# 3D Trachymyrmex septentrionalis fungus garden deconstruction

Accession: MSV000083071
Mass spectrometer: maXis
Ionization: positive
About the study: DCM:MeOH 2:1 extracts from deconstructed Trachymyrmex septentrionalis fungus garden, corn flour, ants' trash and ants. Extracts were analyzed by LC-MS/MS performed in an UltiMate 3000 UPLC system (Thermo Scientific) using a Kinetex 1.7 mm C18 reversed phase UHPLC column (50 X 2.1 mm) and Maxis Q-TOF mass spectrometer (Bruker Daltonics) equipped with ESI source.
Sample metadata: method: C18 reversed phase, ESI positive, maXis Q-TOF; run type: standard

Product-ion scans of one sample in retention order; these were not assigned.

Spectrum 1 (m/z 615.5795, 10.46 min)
165.0608 6
203.1013 4
282.2736 6
297.3344 4
332.3060 4
341.2169 5
521.4749 4
539.9872 3
559.5010 5
560.5219 3
573.2511 4
607.9249 4
612.5991 5
615.5783 100

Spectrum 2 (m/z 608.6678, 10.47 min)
181.0629 5
267.2690 10
281.2951 5
282.2790 21
284.3299 11
296.3276 34
297.3322 14
299.3048 13
300.3215 5
309.3243 5
310.3114 13
323.3285 16
327.3351 8
328.3572 11
340.3990 7
341.3956 8
352.3924 39
353.3933 17
590.6660 9
591.6713 8
606.6848 62
608.6663 100

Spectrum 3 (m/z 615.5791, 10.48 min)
158.9687 5
176.0386 5
181.0815 7
197.0753 5
252.9934 5
310.3041 5
332.3016 5
344.2833 5
366.3636 4
473.2808 5
525.3412 4
548.9783 5
559.5133 8
560.5128 6
613.5899 6
615.5786 100

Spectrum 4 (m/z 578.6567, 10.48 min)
175.0375 3
181.9828 3
268.2973 3
270.3119 5
277.2432 3
281.2944 9
282.2806 26
284.3419 4
296.3295 9
300.3236 32
301.3222 7
311.3585 4
324.3618 9
326.3722 6
352.3883 6
396.0035 3
464.5094 3
537.5486 5
562.6325 8
576.5413 4
576.6469 7
578.6577 100

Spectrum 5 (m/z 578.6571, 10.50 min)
135.0091 3
156.1763 3
191.0673 3
268.3068 5
270.3185 4
281.2966 7
282.2796 18
296.3238 11
299.3094 7
300.2676 3
300.3269 31
310.3052 4
324.3681 7
326.3779 9
352.3934 3
519.5256 3
562.6385 6
575.4197 4
576.4197 4
576.5503 3
576.6408 6
578.6561 100

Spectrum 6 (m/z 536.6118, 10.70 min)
95.0875 1
256.2642 1
281.2933 1
282.2790 15
283.2750 2
284.2970 1
284.3349 5
285.3288 1
299.3071 2
300.3243 13
301.3275 3
311.2926 2
384.4259 1
536.6083 100

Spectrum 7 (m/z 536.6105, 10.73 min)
256.2638 1
281.2926 2
282.2764 14
283.2798 3
284.2789 1
284.3310 6
285.3377 1
299.3044 1
300.3227 10
301.3254 2
311.2902 1
536.6094 100

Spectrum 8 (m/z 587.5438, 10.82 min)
115.1379 67
195.0234 56
225.0517 71
232.1002 90
282.8856 61
303.3328 72
585.5252 100

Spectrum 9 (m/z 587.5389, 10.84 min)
151.1452 49
242.1107 58
283.2456 47
283.3253 45
284.3168 53
297.3250 45
320.0402 53
336.9703 44
338.3867 65
371.2048 47
437.1712 61
475.9920 57
525.1861 51
543.2831 45
585.5117 100

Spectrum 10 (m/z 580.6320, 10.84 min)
158.9583 6
183.0111 5
268.2999 11
280.2665 8
281.2920 7
282.2676 13
283.2810 10
296.3279 25
297.3308 10
299.3087 18
300.2783 13
300.3212 62
301.2876 8
301.3371 19
324.3438 6
324.3677 7
327.3812 6
352.3936 15
562.5664 7
562.6238 6
578.5552 7
578.6528 100

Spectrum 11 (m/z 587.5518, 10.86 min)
97.1012 4
173.0105 4
180.1546 5
198.9830 4
239.0882 4
259.1553 4
282.3156 4
284.3372 4
296.3372 4
340.3862 4
527.0184 5
585.6035 6
587.5566 100

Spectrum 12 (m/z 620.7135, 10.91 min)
248.9871 3
289.9409 2
300.3319 9
312.3703 3
331.9484 3
393.9713 5
413.9838 3
455.9399 3
455.9912 4
456.0251 4
458.0046 3
476.0026 3
477.9952 8
539.8938 3
539.9376 4
540.0051 12
540.0313 14
558.0190 4
558.0488 5
618.6805 3
618.7136 4
620.7154 100

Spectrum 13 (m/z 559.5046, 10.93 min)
123.0464 61
155.0833 84
252.9817 71
283.2647 74
312.2943 100
312.3733 64
333.1587 69
366.4095 61
491.2120 72

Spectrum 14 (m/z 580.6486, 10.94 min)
189.0418 4
268.3046 7
270.3177 5
271.3228 11
282.2781 23
282.3228 9
284.3304 9
296.3343 14
297.0781 5
297.3380 7
299.3005 10
300.3198 67
301.3309 25
324.3659 8
326.3386 5
339.3727 5
352.3899 10
356.3897 5
537.5450 5
562.5991 6
578.6548 100
580.6409 52

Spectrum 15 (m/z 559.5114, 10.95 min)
102.1326 89
123.0413 67
177.0700 59
177.1283 74
217.0489 62
219.1303 78
267.1269 62
283.2575 100
327.2330 67

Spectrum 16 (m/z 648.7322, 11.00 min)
249.2260 3
272.2924 3
288.1921 3
328.3592 4
338.3808 4
340.3924 5
356.3801 3
371.2654 3
441.1693 4
646.7227 8
648.7328 100

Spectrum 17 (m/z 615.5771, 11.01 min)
125.9854 6
140.9666 7
182.9675 6
267.2057 5
301.0674 7
481.2044 5
548.9310 6
555.1917 7
615.5794 100

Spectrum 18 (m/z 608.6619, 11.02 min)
267.2644 18
282.2828 10
283.3267 6
284.3329 9
296.2900 7
296.3322 50
297.3325 13
298.3681 8
310.3083 11
311.3034 6
323.3319 9
324.3542 6
326.3730 6
352.3990 29
353.3940 6
356.3766 10
565.5747 7
590.6630 11
606.5963 8
606.6605 43
606.6819 42
608.6653 100

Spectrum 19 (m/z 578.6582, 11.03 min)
95.0772 4
157.1812 4
268.2963 11
270.3123 7
282.2704 4
282.3091 7
284.3257 4
300.3268 68
301.3122 4
301.3307 7
324.3529 8
326.3731 3
327.3316 4
342.3954 5
352.3825 8
356.4004 5
496.4058 4
562.6211 5
576.6525 11
578.6569 100

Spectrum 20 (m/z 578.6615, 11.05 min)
111.1155 3
119.0851 3
155.1839 2
169.0949 3
268.3027 3
270.3168 4
281.2631 3
282.2783 6
282.3098 4
284.3315 2
285.3212 3
296.3264 6
300.3271 41
301.3316 8
324.3599 7
325.3703 5
338.3792 4
352.3947 7
531.4427 3
563.6408 3
576.6486 11
578.6632 100

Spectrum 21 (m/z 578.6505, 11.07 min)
158.9590 5
209.0729 6
268.3054 6
270.3249 7
282.2737 10
284.3256 12
296.3382 12
297.3607 5
300.3266 100
301.3339 10
324.3604 11
326.3847 16
327.3718 5
328.3623 8
352.4026 5
365.2386 5
369.4059 5
434.2943 5
443.2960 8
562.6511 7
576.4001 7
576.6404 14

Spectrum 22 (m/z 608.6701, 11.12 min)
267.2699 28
282.2844 13
283.2841 8
296.3276 25
297.3308 13
298.3270 8
299.3091 8
300.3275 11
301.3228 8
310.3154 18
311.3044 7
323.3248 17
326.3789 7
327.3389 6
328.3560 12
340.3818 8
352.3932 38
353.3893 8
590.6379 13
592.6351 9
606.6828 49
608.6637 100

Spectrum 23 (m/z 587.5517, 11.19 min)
123.0859 6
132.9893 4
145.9582 4
152.0918 4
311.3159 3
333.2125 4
585.5029 4
587.5531 100

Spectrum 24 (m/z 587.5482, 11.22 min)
278.2741 2
284.2892 3
310.3630 3
312.3600 3
340.3484 2
348.0490 3
587.5479 100

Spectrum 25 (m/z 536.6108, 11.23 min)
133.9811 2
208.1611 1
235.1333 1
256.2707 1
281.2658 1
281.2979 2
282.2819 11
283.2870 2
284.2932 2
284.3417 3
285.3463 1
299.2950 1
299.3219 3
300.3279 14
301.3216 2
309.2807 1
311.2950 1
356.4124 1
384.4229 1
385.4202 1
533.3061 1
536.6158 100

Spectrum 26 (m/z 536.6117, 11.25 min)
205.0477 1
232.1938 1
256.2646 1
281.2926 1
282.2769 8
282.3137 2
283.2873 3
284.3297 4
285.3282 1
299.2964 1
300.3231 11
301.3298 2
311.2956 1
318.7897 1
336.7967 1
338.3726 1
340.4113 1
384.4207 1
533.3585 1
536.6127 100

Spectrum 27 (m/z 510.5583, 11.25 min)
256.2574 4
257.2684 2
283.2746 3
300.3293 3
300.3642 2
338.3727 15
339.1346 2
339.3899 3
340.3839 3
356.3864 100
357.3927 26
358.4020 8

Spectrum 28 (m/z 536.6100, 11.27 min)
208.2068 1
256.2614 2
271.1338 1
281.2968 2
282.2771 11
282.3197 1
283.2563 1
283.2811 2
283.3236 1
284.2937 2
284.3302 8
285.3390 2
299.3047 1
300.3235 14
301.3290 1
302.3327 1
338.3657 1
384.4199 2
434.3365 1
449.9230 1
533.4792 1
536.6113 100

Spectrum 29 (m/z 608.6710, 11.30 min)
109.1043 10
267.2704 8
281.2920 6
282.2783 36
296.3321 53
297.3464 8
299.3031 12
300.3219 12
309.3212 8
310.3167 19
311.3099 8
323.3269 14
324.3404 10
327.3341 14
328.3586 21
329.3624 8
352.4041 19
353.3904 11
356.3771 16
590.6574 19
606.6792 57
608.6677 100

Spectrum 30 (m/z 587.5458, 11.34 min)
123.0459 1
172.9925 1
184.9847 1
221.1507 1
221.1798 1
269.3059 1
282.2817 1
283.2642 1
289.2582 1
312.3069 1
338.3823 1
340.4119 1
475.9846 1
585.7706 1
587.5459 100

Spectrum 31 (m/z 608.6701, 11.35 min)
267.2647 13
270.3065 8
281.2905 10
282.2736 32
282.3206 12
284.3248 7
296.3295 41
297.3289 7
299.3039 9
310.3079 41
311.3079 8
323.3336 20
327.3344 16
328.3533 18
352.3900 47
353.3970 7
356.3955 12
357.4033 7
565.5639 8
605.6826 6
606.6838 54
608.6674 100

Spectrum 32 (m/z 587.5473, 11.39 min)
587.3774 1
587.5460 100
587.6620 1
587.7006 1
587.7953 1

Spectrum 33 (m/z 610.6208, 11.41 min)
239.1023 5
281.2912 34
282.2785 94
283.2851 30
296.3289 29
297.3321 5
298.3623 5
299.3037 39
300.3076 21
309.3242 32
310.3099 100
311.3086 34
327.3357 47
328.3417 20
352.3910 31
353.3950 5
356.3942 4
565.5746 15
566.5765 15
590.6644 7
607.6674 9
608.6661 54

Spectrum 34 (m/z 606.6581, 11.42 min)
95.0804 7
109.1029 14
223.2524 7
226.2632 8
267.2644 30
279.2531 8
281.2909 31
282.2797 100
282.3133 15
296.3283 55
297.3446 28
299.3032 49
309.3259 28
310.3109 88
323.3337 17
324.3312 10
327.3368 24
328.3562 30
352.3925 32
356.3889 20
565.5666 19
604.3862 8

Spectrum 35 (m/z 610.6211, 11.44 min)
281.2961 22
282.2815 100
283.2461 5
283.2847 13
296.3338 14
299.2631 7
299.3023 24
300.3207 10
309.3354 21
310.3103 90
311.3109 23
324.3351 5
324.3644 5
327.3326 28
328.3394 14
338.3785 4
352.3939 22
353.3920 7
565.5664 14
590.6664 7
607.6465 5
608.6678 52

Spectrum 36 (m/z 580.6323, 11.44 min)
174.1880 4
254.2766 4
268.2946 9
268.3279 6
269.2970 4
271.3110 5
282.2792 8
282.3217 7
283.3091 4
296.3220 11
298.3425 5
299.3189 7
300.3262 60
301.3325 22
302.3390 5
324.3636 10
326.3490 4
352.4023 4
563.6440 4
577.6469 10
578.6615 100
580.6400 43

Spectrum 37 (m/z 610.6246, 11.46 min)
281.2990 27
282.2790 100
283.2784 17
296.3307 16
297.3309 7
299.3077 48
300.3117 17
309.3236 23
310.2469 5
310.3098 98
311.3105 20
327.3353 35
328.3477 21
329.3664 7
338.3790 6
352.3932 16
353.3986 5
548.6209 5
565.5616 14
590.6677 4
607.7043 9
608.6750 80

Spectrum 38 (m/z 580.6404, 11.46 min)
156.1006 5
190.0391 4
238.1272 5
268.3063 5
281.2981 7
282.2764 10
282.3061 13
283.2932 5
283.3209 5
296.3115 12
298.2858 6
300.3242 97
301.3280 14
324.2891 7
324.3617 14
326.3643 5
338.3847 4
352.3914 9
435.1582 5
578.5102 5
578.6521 100
580.6458 34

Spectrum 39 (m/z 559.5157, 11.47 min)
184.0300 57
184.9812 91
282.2837 78
283.2701 100
284.2618 72
284.3287 66
287.0779 65
311.2939 57
312.3003 63
325.2212 75
349.1201 58
406.2732 60
432.2828 61

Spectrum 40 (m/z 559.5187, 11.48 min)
151.0699 6
162.9984 5
253.1499 6
255.2408 5
305.0955 7
311.2899 12
318.2387 5
335.1944 6
346.2448 6
421.2366 6
557.3798 5
559.5136 100

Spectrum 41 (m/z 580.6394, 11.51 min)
114.1281 7
245.1260 5
269.3006 7
270.3121 6
282.2785 17
282.3208 8
283.2443 6
284.3258 7
296.2977 6
296.3351 5
300.3249 100
301.3330 17
307.1530 7
324.3586 13
328.3206 5
338.3784 6
352.3891 12
447.2961 5
562.6091 10
577.6245 7
578.6613 100
580.6349 59

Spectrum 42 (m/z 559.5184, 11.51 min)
255.0515 5
285.0357 5
299.0519 6
311.2965 9
321.0683 5
342.2202 7
389.2292 5
487.3660 5
559.5132 100

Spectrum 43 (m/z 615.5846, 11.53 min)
249.0018 6
273.1900 6
310.2821 5
311.3117 6
312.3258 7
426.4629 7
447.3058 5
615.5852 100

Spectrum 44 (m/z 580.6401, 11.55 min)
101.0729 5
104.9991 6
172.9952 5
203.0640 4
268.2958 7
269.3006 6
282.2780 12
282.3234 11
284.3361 5
296.3342 11
297.3280 5
299.3085 5
300.3251 100
301.3334 35
321.1240 5
324.3369 10
324.3678 14
326.3878 6
338.3793 6
356.4012 5
578.6648 91
580.6417 59

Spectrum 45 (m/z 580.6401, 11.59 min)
198.2344 4
202.2150 4
226.9609 6
282.2797 18
283.3222 5
284.3364 6
296.3339 16
297.3364 5
299.2941 4
300.3252 75
301.3289 28
324.3627 16
325.3188 4
327.3868 6
328.3575 4
338.3471 7
342.3666 4
346.1946 4
352.3817 9
577.6428 9
578.6559 100
580.6400 43

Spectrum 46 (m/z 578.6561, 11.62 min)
98.1018 4
125.0191 4
131.0955 4
268.3007 6
272.2871 4
282.2785 4
282.3116 9
296.3110 6
298.3165 4
299.3131 5
300.3242 70
301.3088 6
301.3395 4
324.3644 5
326.3780 14
338.3636 6
340.3330 3
352.3870 5
532.9431 3
562.6222 5
576.6437 8
578.6621 100

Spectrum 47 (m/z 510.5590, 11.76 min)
136.1307 5
156.9904 5
158.9660 6
185.0179 6
256.2681 6
256.3053 6
257.2654 5
272.2948 30
273.3131 6
282.2745 7
282.3199 6
283.2751 6
338.3820 31
339.3849 10
340.3939 17
341.1953 5
341.4026 11
342.4065 5
356.3897 100
357.3962 22
508.5775 10
510.5652 11

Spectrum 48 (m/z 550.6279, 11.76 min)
135.1140 7
165.0068 5
185.1208 6
193.0505 6
195.1205 5
230.2494 5
233.1355 5
241.2562 6
254.2874 6
284.3301 5
296.3295 21
300.3282 10
338.3730 13
355.0672 5
356.3895 70
357.3919 19
550.6258 100

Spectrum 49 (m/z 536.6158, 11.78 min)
215.1055 1
253.1021 1
256.2630 1
271.2736 1
280.2443 1
282.2791 4
283.2812 2
284.2971 2
284.3296 9
285.3283 1
299.3073 2
300.3276 16
301.3306 2
311.3008 1
338.3844 1
384.4119 1
451.9264 1
461.2012 1
469.1783 1
533.3185 1
534.3436 1
536.6143 100

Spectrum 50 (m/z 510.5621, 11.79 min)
187.0988 4
240.9794 5
256.2642 15
268.3188 5
272.2957 32
283.2675 14
284.2701 5
300.3339 6
314.3445 8
338.3786 63
339.3770 18
340.3902 23
341.4018 6
356.3864 100
357.1953 5
357.3929 24
358.3846 4
375.0412 4
387.2057 5
466.5308 5
508.5836 12
510.5569 21

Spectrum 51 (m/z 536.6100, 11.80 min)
208.2118 1
224.1901 1
226.2134 1
239.2501 1
256.2599 1
273.1692 1
277.1584 1
281.2974 3
282.2794 8
282.3139 2
283.2838 1
283.3134 2
284.2962 2
284.3260 3
285.3347 2
299.3039 1
300.3257 15
301.3330 2
384.4274 1
393.1610 1
533.3356 1
536.6108 100

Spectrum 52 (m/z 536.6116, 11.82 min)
138.0639 1
143.0878 1
178.0981 1
193.0847 1
208.2056 1
209.2043 1
256.2664 1
281.2902 1
282.2761 10
282.3221 3
283.2803 2
284.2891 1
284.3346 5
285.3290 1
299.3036 2
300.3289 15
301.3315 3
338.3746 1
354.8210 1
384.4184 1
448.9784 1
536.6120 100

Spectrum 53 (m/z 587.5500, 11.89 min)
226.9467 2
283.2787 2
284.3484 2
289.9475 3
310.3233 3
312.2974 2
381.1647 3
385.1595 3
455.9971 3
474.2595 2
519.2563 2
585.5693 4
585.6251 3
587.5504 100

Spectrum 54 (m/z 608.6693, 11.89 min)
165.0196 7
267.2603 13
281.3058 6
282.2911 13
296.3279 42
297.3391 8
299.3068 11
300.3131 11
310.3012 15
323.3295 13
328.3521 9
340.3754 8
352.3968 49
353.4001 9
356.3759 11
590.6663 17
591.6359 8
605.5781 6
605.6744 7
606.6590 62
606.6994 42
608.6625 100

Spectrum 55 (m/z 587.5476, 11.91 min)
117.9575 2
281.3078 2
284.3275 2
301.3306 2
311.2706 3
340.3955 2
353.1794 2
416.9529 2
519.2553 3
521.2263 2
531.4294 2
558.0106 3
587.5472 100

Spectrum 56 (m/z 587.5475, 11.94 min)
123.1147 3
127.0391 3
138.0921 4
158.9622 3
226.9435 3
268.2618 3
283.2607 4
284.3365 6
295.3244 3
311.2815 5
313.2933 3
340.3898 5
587.5475 100

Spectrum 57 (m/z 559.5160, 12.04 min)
162.9989 3
163.0364 3
191.0678 4
298.1426 4
312.2930 5
337.1340 3
390.1185 3
391.1930 4
501.4024 4
556.3271 5
556.5593 4
559.5170 100

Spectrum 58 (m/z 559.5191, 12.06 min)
97.1024 5
115.0774 5
138.9807 7
310.9041 5
311.2944 8
313.0036 5
339.0063 5
376.0530 6
469.3104 6
495.2228 6
497.0454 7
504.2643 6
557.5187 5
559.5193 100

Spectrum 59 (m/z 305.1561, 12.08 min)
144.9898 5
212.2393 5
216.0000 5
231.0308 4
245.1953 4
264.1606 4
303.1530 10
305.1562 100

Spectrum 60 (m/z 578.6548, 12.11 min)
105.0757 7
123.0801 5
205.0111 4
268.2993 7
270.3089 6
295.3185 6
296.2092 4
296.3267 11
300.3274 31
301.3113 5
301.3360 4
306.9750 4
310.3224 6
313.3584 4
324.3631 7
328.3470 6
334.9129 4
559.2531 4
562.5948 4
576.6059 4
576.6364 8
578.6553 100

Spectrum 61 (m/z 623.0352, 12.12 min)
269.9370 9
274.9349 7
287.9435 8
291.9366 8
329.9514 8
331.9534 14
333.9496 8
351.9563 14
353.9519 8
373.9670 6
393.9719 28
413.9759 18
415.9790 16
455.9897 37
457.9879 8
475.9926 23
477.9918 40
540.0052 100
541.0082 10
558.0145 41
620.7034 87
623.0280 87

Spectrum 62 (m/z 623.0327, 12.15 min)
125.9901 6
269.9374 4
289.9467 7
290.9329 7
309.9530 3
331.9520 7
333.9565 5
351.9636 9
373.9709 4
393.9737 14
413.9807 11
415.9764 13
455.9922 13
457.9853 5
475.9920 17
477.9923 36
478.9799 4
540.0101 100
541.0099 11
558.0184 24
620.7106 20
623.0381 87

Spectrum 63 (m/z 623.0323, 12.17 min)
287.9471 9
289.9421 8
290.9341 8
311.9503 6
331.9555 20
333.9498 6
351.9605 14
352.9465 7
353.9537 6
393.9709 19
395.9679 8
413.9756 19
415.9691 17
455.9893 21
457.9806 9
475.9921 23
477.9895 43
540.0046 100
541.0026 12
558.0204 41
620.7062 18
623.0349 96
